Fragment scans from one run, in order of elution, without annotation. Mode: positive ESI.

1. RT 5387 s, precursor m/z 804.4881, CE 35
peaks = [(236.0536,2),(265.0093,3),(277.2106,11),(280.1490,6),(309.2291,5),(313.2771,9),(316.3470,7),(327.1832,3),(355.0634,12),(373.2310,5),(374.1962,16),(401.8513,12),(416.1340,3),(463.2320,8),(507.1212,3),(594.2710,9),(596.1428,8),(637.1934,3),(638.3309,4),(653.8027,3),(682.8412,10),(684.1433,16),(700.1683,2),(744.5605,3),(786.7966,14),(787.6846,31),(788.4913,100),(801.4540,7)]

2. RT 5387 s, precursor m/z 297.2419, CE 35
peaks = [(94.9127,2),(108.9877,4),(153.0680,3),(168.9762,3),(171.0313,5),(195.2212,2),(197.1159,4),(203.2266,3),(221.2633,3),(235.1984,3),(237.1782,4),(239.1330,24),(251.2261,3),(255.2582,4),(279.1570,100),(280.0172,3)]

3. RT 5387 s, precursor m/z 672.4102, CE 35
peaks = [(221.0205,5),(309.0573,3),(373.2736,2),(383.2751,2),(416.9708,5),(549.1141,2),(550.8162,4),(551.4400,13),(615.0247,4),(637.4395,4),(654.7344,7),(655.3668,100)]

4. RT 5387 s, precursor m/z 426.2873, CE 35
peaks = [(194.8748,4),(244.2335,5),(253.9501,10),(280.9923,3),(356.1479,9),(362.3866,12),(363.3647,3),(368.0061,8),(385.3030,5),(390.2521,21),(405.7169,5),(408.3366,100)]

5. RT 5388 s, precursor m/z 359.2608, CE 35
peaks = [(120.9323,2),(133.0265,3),(163.9396,2),(165.0327,3),(230.7887,2),(247.1989,3),(251.1568,25),(265.2612,6),(315.2863,2),(323.3862,4),(341.3233,100),(342.2788,3)]

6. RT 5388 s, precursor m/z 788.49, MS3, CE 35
peaks = [(246.8901,15),(249.0109,67),(315.3454,24),(343.3164,26),(373.2472,26),(460.3242,29),(552.4208,49),(568.1700,15),(683.4974,36),(684.1944,79),(700.3604,100)]

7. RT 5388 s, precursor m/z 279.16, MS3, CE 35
peaks = [(95.0099,5),(104.7377,17),(108.9619,12),(110.7893,6),(119.0030,6),(123.0797,7),(131.0536,4),(132.9814,6),(137.1942,8),(147.3278,6),(148.9297,6),(151.4099,5),(155.0474,15),(160.9885,7),(168.9218,19),(177.2782,19),(182.9541,11),(193.1704,4),(197.1197,10),(201.1778,15),(202.6512,7),(203.3808,8),(219.1217,10),(221.0909,24),(233.1592,4),(237.2726,25),(243.2990,19),(261.3136,100)]

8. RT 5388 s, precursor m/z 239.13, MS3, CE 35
peaks = [(203.0279,46),(220.9716,100)]

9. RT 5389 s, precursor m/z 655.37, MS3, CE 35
peaks = [(225.2260,12),(251.2083,5),(255.2745,3),(268.9281,7),(311.7044,10),(313.3444,9),(327.1296,5),(339.1395,3),(355.3013,3),(369.1812,2),(373.2268,51),(416.9222,8),(419.2314,6),(447.3133,4),(463.3015,10),(507.1693,4),(547.5181,7),(549.4811,22),(551.3080,100)]

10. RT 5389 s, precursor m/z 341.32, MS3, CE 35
peaks = [(105.8175,21),(106.9986,19),(120.9964,27),(132.9904,8),(144.8984,18),(158.7208,19),(161.2500,21),(169.0622,40),(172.9202,12),(187.0858,37),(189.0907,20),(194.9324,7),(215.2961,40),(221.4001,21),(233.2133,99),(247.3825,70),(251.2402,100),(267.5420,9),(277.2983,19),(323.4172,74)]

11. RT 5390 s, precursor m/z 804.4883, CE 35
peaks = [(251.2695,5),(373.3690,9),(401.2257,3),(403.2364,2),(417.2510,5),(446.1525,2),(489.3219,4),(505.3825,3),(507.4685,2),(594.3681,4),(626.3414,3),(638.3500,4),(655.3032,2),(682.6592,3),(683.4006,8),(684.2086,12),(684.8412,4),(699.3511,2),(700.3762,4),(744.4445,12),(759.0750,6),(761.5666,2),(769.6776,3),(787.3068,54),(788.3054,100)]

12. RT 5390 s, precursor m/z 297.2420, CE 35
peaks = [(123.0402,2),(126.9724,2),(179.0017,2),(183.1604,4),(197.1365,5),(203.1778,2),(211.1324,2),(221.2307,4),(237.1725,3),(239.1975,27),(255.2894,3),(257.0964,2),(261.2310,5),(279.1713,100)]

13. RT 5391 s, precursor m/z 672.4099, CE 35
peaks = [(549.1127,3),(551.2749,9),(567.2250,2),(611.3720,5),(655.2841,100)]

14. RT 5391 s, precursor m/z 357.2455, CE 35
peaks = [(120.9945,2),(189.0232,3),(207.0036,3),(247.1819,15),(251.2646,18),(259.2287,2),(265.2325,16),(270.9627,2),(313.3199,5),(315.1414,12),(323.0929,2),(323.7005,3),(341.3016,100)]

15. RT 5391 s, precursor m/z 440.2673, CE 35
peaks = [(151.0366,40),(164.9883,16),(172.8315,35),(220.9473,12),(239.3036,14),(277.3244,25),(319.3930,13),(339.1601,37),(343.3036,10),(369.3326,100),(386.7262,31),(400.0452,40),(405.3293,50),(408.0766,20),(411.3389,23),(421.0208,34),(421.8707,68),(422.6627,64),(423.7419,17)]

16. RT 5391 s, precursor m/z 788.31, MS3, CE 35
peaks = [(225.1896,100),(277.3805,12),(295.1202,42),(339.1471,12),(352.9556,56),(374.2162,44),(401.0217,51),(431.5886,25),(520.3724,17),(683.4853,20),(700.3718,20)]

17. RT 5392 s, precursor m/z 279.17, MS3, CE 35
peaks = [(79.1795,9),(94.9760,19),(98.6860,5),(105.2374,7),(110.9642,9),(120.9618,20),(131.1377,5),(134.8700,6),(137.1423,19),(139.2896,6),(147.2504,13),(150.9437,8),(163.0819,13),(165.1539,19),(167.3003,8),(175.1886,11),(183.0579,25),(189.1032,5),(196.9760,18),(203.2639,6),(209.2864,13),(219.3350,18),(221.1338,65),(233.1904,8),(237.0333,33),(243.3366,45),(251.3086,10),(261.2583,100)]

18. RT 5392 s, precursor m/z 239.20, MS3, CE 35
peaks = [(70.6650,46),(89.4116,100),(93.0507,25),(137.2708,69),(141.1939,75),(169.1684,20),(203.0665,54)]

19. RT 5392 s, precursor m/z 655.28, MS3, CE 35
peaks = [(219.2413,9),(221.0020,30),(223.2311,20),(235.3404,13),(239.1885,7),(249.1716,20),(255.3487,15),(264.9323,28),(268.8085,10),(277.1828,6),(338.7200,18),(355.3310,20),(372.9679,27),(373.6223,10),(381.1945,5),(399.5432,25),(401.2346,16),(403.1877,7),(419.4271,26),(443.4467,7),(463.1649,8),(507.2307,4),(523.4637,16),(549.0726,22),(551.1541,100),(551.9802,22),(611.4944,26)]

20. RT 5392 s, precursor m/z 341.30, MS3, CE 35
peaks = [(107.1008,14),(119.1905,10),(120.6761,6),(121.3017,4),(135.0963,40),(137.3678,7),(151.1178,28),(159.0776,30),(162.9633,19),(172.8528,33),(174.0902,4),(174.9263,5),(187.1817,14),(209.4998,3),(217.2318,9),(233.2212,100),(235.5666,9),(241.1344,6),(242.9643,4),(247.3138,52),(251.2095,46),(257.0636,5),(285.1724,9),(313.3870,4),(319.9311,16),(323.1449,65)]

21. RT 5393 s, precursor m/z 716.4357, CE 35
peaks = [(225.1878,3),(373.2000,3),(417.2518,3),(507.1874,2),(593.3939,2),(595.3249,16),(611.3680,3),(655.3228,4),(699.2158,100)]

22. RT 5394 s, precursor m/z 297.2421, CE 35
peaks = [(170.8962,3),(179.1817,3),(183.1430,3),(185.2268,4),(197.0455,4),(207.2188,2),(211.1666,3),(221.0581,6),(225.0222,7),(237.2998,5),(239.0796,33),(251.2691,5),(255.2556,4),(261.2325,3),(279.1842,100)]

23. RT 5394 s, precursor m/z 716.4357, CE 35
peaks = [(225.1511,6),(255.1998,3),(357.0876,3),(373.2575,10),(473.0940,4),(489.0723,3),(540.8283,2),(595.1540,10),(596.3278,8),(655.3901,8),(682.0162,3),(699.2599,99),(700.2537,100)]

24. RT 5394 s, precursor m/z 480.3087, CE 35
peaks = [(339.3561,41),(419.1418,10),(462.2138,100),(463.3261,5)]

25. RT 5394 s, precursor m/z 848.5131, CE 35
peaks = [(253.1316,5),(267.0739,5),(309.1640,5),(329.3269,5),(356.8405,7),(397.4134,5),(523.3702,3),(535.4892,5),(592.7884,4),(593.7394,3),(639.0404,11),(650.4827,8),(699.5081,6),(700.4060,5),(727.2394,27),(743.4636,5),(787.2040,7),(812.2114,2),(831.2137,100)]

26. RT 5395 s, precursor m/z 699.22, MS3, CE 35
peaks = [(224.9493,17),(344.7617,59),(373.1115,32),(419.3010,14),(491.2856,33),(505.3443,100),(551.3943,16),(595.1582,31),(611.3195,30)]

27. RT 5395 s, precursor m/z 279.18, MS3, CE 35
peaks = [(84.9053,8),(108.9668,17),(121.2047,17),(123.0338,25),(125.0050,10),(133.0030,12),(135.1355,6),(136.9172,10),(147.1567,20),(148.8998,11),(152.9562,8),(155.0923,11),(165.0328,7),(168.6223,8),(169.3213,13),(171.2300,7),(179.1617,13),(183.0493,62),(195.2533,8),(203.1909,66),(219.2399,8),(221.0427,44),(232.6280,6),(235.2975,7),(236.4355,12),(237.3091,22),(243.3426,38),(261.2023,100)]

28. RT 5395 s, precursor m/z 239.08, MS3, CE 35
peaks = [(95.0430,7),(121.0267,62),(123.2227,62),(150.9678,11),(203.3074,100),(221.1917,51)]

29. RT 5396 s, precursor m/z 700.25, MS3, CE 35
peaks = [(252.0289,20),(268.9948,50),(295.0897,52),(312.2864,30),(314.3864,12),(342.1674,25),(373.4431,12),(418.1109,61),(491.1954,25),(523.0250,23),(551.8572,23),(595.3571,88),(596.5162,34),(611.3447,100),(612.2758,20),(655.5792,35),(656.6649,61)]

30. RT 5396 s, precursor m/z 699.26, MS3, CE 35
peaks = [(220.9700,43),(223.0969,100),(225.1836,97),(277.1365,23),(298.9099,26),(309.2197,52),(349.9349,68),(373.2374,32),(374.9714,52),(393.7693,13),(463.5928,15),(611.3986,33),(648.7396,51)]

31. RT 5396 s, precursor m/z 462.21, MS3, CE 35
peaks = [(239.9498,8),(308.3137,15),(419.0271,100)]

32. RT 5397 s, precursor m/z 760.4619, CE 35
peaks = [(373.3041,4),(639.2168,15),(655.3210,5),(743.2477,100)]

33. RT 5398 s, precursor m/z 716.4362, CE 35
peaks = [(225.0468,3),(309.1161,2),(373.2211,5),(417.1104,3),(507.2194,2),(593.2661,4),(595.2755,13),(611.1037,3),(655.3256,5),(681.1328,2),(699.2753,100)]

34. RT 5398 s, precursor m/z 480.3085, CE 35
peaks = [(287.8249,5),(308.2643,2),(348.2462,2),(376.3607,4),(419.1724,5),(438.9389,4),(462.3537,100),(463.4356,7)]

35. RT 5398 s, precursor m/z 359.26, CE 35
peaks = [(233.0174,2),(247.2954,6),(251.2973,37),(265.2014,10),(315.1221,3),(341.2245,100)]

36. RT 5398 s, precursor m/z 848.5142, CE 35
peaks = [(251.0970,3),(327.2532,6),(352.8578,16),(355.3587,7),(403.2562,5),(419.4094,5),(441.2935,8),(507.1812,7),(533.3518,3),(593.1470,7),(621.4495,3),(637.1948,2),(667.9565,4),(682.9540,7),(699.5178,8),(708.9146,7),(744.1183,11),(787.6276,4),(831.2585,100)]

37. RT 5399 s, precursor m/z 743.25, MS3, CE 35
peaks = [(225.3075,32),(251.1989,13),(253.1699,8),(276.7681,5),(279.0967,7),(295.1705,8),(312.9996,9),(357.3289,15),(359.4410,7),(373.3177,83),(383.2544,15),(401.3184,33),(416.8509,34),(533.2117,14),(639.3741,100),(699.4338,29)]

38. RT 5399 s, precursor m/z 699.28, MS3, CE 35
peaks = [(223.2799,6),(225.1265,18),(250.7238,14),(265.0836,9),(269.1399,10),(278.9435,6),(311.2250,29),(312.8396,8),(315.3404,8),(339.3826,3),(353.7201,8),(373.1297,19),(375.1293,8),(403.0806,5),(417.0066,11),(419.3997,18),(463.7151,6),(488.9717,12),(507.1025,5),(551.3171,23),(595.2916,100),(611.4080,11),(655.5298,38)]

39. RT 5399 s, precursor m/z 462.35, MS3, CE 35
peaks = [(308.2477,3),(349.1503,7),(381.5626,5),(419.1266,100),(426.3859,2),(444.4740,3),(445.2951,6)]

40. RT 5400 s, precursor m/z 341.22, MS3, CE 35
peaks = [(98.9705,12),(106.7998,9),(120.9717,20),(132.5734,12),(133.2274,14),(135.2076,71),(151.0768,10),(158.8910,41),(163.0715,24),(165.1322,6),(172.9782,35),(183.1068,5),(187.1358,31),(191.0705,8),(196.7379,6),(203.1917,5),(215.0417,10),(230.9877,9),(233.1883,73),(239.3245,13),(241.0285,28),(242.9412,7),(245.2333,19),(247.2787,52),(251.2808,100),(313.4496,7),(323.1622,87)]

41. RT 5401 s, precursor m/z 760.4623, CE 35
peaks = [(329.1022,2),(373.2458,7),(417.0897,3),(551.3866,2),(593.1994,3),(639.3065,18),(655.4632,3),(680.8704,2),(699.3693,4),(743.2431,100)]

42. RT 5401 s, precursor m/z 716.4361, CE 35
peaks = [(225.1581,2),(373.1464,6),(417.0227,4),(593.2589,3),(595.1988,15),(680.7122,2),(699.3124,100)]

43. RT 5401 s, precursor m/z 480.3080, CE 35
peaks = [(339.3204,36),(352.4367,2),(462.3544,100)]

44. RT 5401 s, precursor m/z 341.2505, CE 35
peaks = [(121.0433,2),(143.0454,3),(167.1279,3),(172.9505,3),(187.1576,3),(211.1234,2),(217.0847,4),(305.0803,4),(305.7222,2),(311.1889,2),(323.2888,100)]

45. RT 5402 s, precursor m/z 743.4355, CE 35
peaks = [(208.1082,51),(225.2322,10),(251.2998,25),(264.9319,6),(295.3398,18),(321.3905,32),(327.3001,23),(359.1121,12),(373.1422,100),(375.1891,3),(415.3679,8),(419.4336,11),(462.8015,19),(507.1074,24),(567.1357,13),(593.3346,14),(600.4188,15),(626.4292,9),(639.2363,95),(639.8489,10),(654.6922,17),(678.5718,13),(707.3233,9)]

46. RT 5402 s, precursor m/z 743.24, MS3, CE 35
peaks = [(248.9868,7),(251.0423,25),(269.3392,11),(297.2971,3),(303.0428,4),(307.0692,7),(309.3995,21),(310.9288,5),(373.3431,82),(375.0453,8),(397.1174,10),(401.5172,4),(403.0912,5),(417.0573,18),(491.3562,4),(535.2696,3),(551.2689,6),(570.0264,4),(593.0059,3),(611.3309,4),(639.1767,100),(699.7518,5),(725.2386,2)]

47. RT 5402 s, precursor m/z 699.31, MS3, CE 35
peaks = [(221.2725,4),(223.0190,7),(225.1677,45),(237.2698,11),(249.0036,4),(266.8300,3),(297.5790,9),(299.3971,13),(309.0518,3),(353.0522,5),(373.2401,54),(400.8203,4),(402.7921,5),(403.5943,4),(414.9922,4),(416.9786,17),(419.3496,10),(427.5674,4),(445.2136,2),(463.5517,3),(489.2126,3),(491.1812,3),(507.0789,4),(593.4337,6),(595.2210,100),(610.8101,10),(655.2537,11),(681.1982,18)]

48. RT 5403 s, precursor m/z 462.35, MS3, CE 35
peaks = [(155.2824,8),(247.4796,10),(265.3723,22),(273.4209,10),(308.4294,13),(321.2724,11),(335.3398,6),(418.6610,17),(419.3692,100),(432.3403,5),(435.1861,4),(444.3555,85),(455.8905,13)]

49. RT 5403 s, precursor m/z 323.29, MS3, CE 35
peaks = [(105.0703,11),(107.1078,14),(116.7336,8),(121.1612,13),(123.1683,4),(132.8178,6),(136.9731,4),(140.9787,15),(145.0283,4),(151.2245,5),(155.1784,15),(157.1788,20),(159.1058,11),(165.0159,17),(169.0703,82),(175.1696,6),(183.0276,54),(185.2637,13),(191.3880,4),(197.0479,15),(207.0952,6),(245.3160,21),(247.2579,7),(267.4629,4),(277.2728,23),(295.3438,20),(303.2833,7),(305.3189,100)]

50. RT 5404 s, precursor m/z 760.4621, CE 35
peaks = [(373.3105,5),(401.2338,4),(416.9783,2),(611.3897,2),(639.2037,16),(655.1151,2),(699.1044,3),(743.3737,100)]

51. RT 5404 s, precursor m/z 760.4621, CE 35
peaks = [(225.2197,8),(267.1630,3),(312.8792,6),(355.0699,4),(373.3455,11),(401.9510,6),(418.2752,6),(451.2468,3),(480.1584,2),(506.4398,3),(550.0505,5),(622.8099,3),(639.3491,10),(640.4315,4),(656.7499,2),(700.2031,5),(725.5156,2),(743.2228,4),(744.3339,100),(744.9648,3)]

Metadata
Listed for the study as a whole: food metagenome, blank sample
MS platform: LTQ-FT (Thermo Fisher Scientific)
This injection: organism: food metagenome; food: Liquid milk
Project: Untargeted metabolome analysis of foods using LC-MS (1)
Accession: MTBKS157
